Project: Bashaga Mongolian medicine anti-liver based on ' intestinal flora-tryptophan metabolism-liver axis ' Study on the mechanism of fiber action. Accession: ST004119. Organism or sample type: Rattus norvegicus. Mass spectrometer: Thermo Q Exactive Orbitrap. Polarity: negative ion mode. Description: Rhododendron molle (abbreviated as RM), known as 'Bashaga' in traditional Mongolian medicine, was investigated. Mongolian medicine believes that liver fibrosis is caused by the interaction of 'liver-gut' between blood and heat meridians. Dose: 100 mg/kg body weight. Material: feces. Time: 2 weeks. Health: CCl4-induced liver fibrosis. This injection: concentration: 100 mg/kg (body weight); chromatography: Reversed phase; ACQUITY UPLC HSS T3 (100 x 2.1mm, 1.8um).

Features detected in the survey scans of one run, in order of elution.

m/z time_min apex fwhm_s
815.388 11.03 2.8e4 21
531.241 11.06 3.2e5 6
543.334 11.06 1.8e5 13
458.294 11.06 1.4e5 6
285.967 11.06 1.4e5 50
467.327 11.06 1.1e5 13
539.337 11.06 9.3e4 8
149.009 11.06 8.5e4 19
659.557 11.06 6.4e4 13
178.839 11.06 6.3e4 17
137.009 11.06 6.0e4 33
153.004 11.06 5.3e4 10
575.267 11.10 4.1e5 8
499.306 11.10 2.1e5 8
473.363 11.10 1.7e5 17
418.341 11.10 1.4e5 19
560.320 11.10 1.3e5 6
439.246 11.10 1.3e5 31
477.267 11.10 5.9e4 13
433.332 11.13 4.2e5 6
463.379 11.13 8.4e4 13
524.358 11.13 7.1e4 15
443.247 11.13 5.6e4 8
100.924 11.13 3.8e4 50
239.128 11.13 3.3e4 8
354.301 11.17 2.0e5 8
549.342 11.17 6.5e4 12
146.035 11.17 3.4e4 61
505.374 11.20 4.2e5 10
365.236 11.20 6.2e4 17
459.347 11.20 4.4e4 10
157.011 11.20 4.3e4 6
417.337 11.24 4.7e5 21
439.379 11.24 1.1e5 23
441.268 11.24 6.8e4 17
295.922 11.24 6.4e4 25
115.887 11.24 5.8e4 10
282.941 11.24 5.7e4 23
280.975 11.24 4.6e4 23
462.366 11.24 4.4e4 15
